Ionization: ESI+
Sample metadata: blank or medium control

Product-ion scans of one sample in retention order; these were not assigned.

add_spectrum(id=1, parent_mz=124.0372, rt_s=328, x=np.array([124.0363,115.9627,122.0226,83.0605]), relInt=np.array([100,12,11,9]))

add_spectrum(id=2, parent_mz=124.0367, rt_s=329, x=np.array([124.0366,99.0276]), relInt=np.array([100,10]))

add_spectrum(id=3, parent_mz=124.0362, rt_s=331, x=np.array([124.0383,89.9402,115.9677]), relInt=np.array([100,7,7]))

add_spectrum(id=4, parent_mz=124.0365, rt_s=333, x=np.array([124.0364,121.0314,90.0232]), relInt=np.array([100,15,10]))

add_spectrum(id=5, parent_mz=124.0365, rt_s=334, x=np.array([124.0374,112.0348,119.0200,91.0317,115.9620,83.0560]), relInt=np.array([100,17,16,9,8,6]))

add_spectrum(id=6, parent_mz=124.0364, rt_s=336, x=np.array([124.0385,89.9387,100.0294]), relInt=np.array([100,11,5]))

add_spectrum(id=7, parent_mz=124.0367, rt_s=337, x=np.array([124.0377,97.0796,83.0573,74.9344]), relInt=np.array([100,11,9,5]))

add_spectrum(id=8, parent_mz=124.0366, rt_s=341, x=np.array([124.0364,78.0380,99.0277,84.0437,107.9511,80.0456]), relInt=np.array([100,11,10,9,8,4]))

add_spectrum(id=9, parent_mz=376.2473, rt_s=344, x=np.array([376.2438,192.1031,338.9561,129.0997,273.1786,241.2112,209.0271,357.0469,264.1165,316.2361,267.2690]), relInt=np.array([100,14,13,12,9,8,7,7,7,7,6]))

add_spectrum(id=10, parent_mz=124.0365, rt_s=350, x=np.array([124.0383,120.5015]), relInt=np.array([100,4]))

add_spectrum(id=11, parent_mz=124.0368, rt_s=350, x=np.array([124.0352,108.9579]), relInt=np.array([100,21]))

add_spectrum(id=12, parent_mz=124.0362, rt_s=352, x=np.array([124.0378,109.0225,107.9496,88.0192,119.9607,83.0558]), relInt=np.array([100,12,10,8,7,5]))
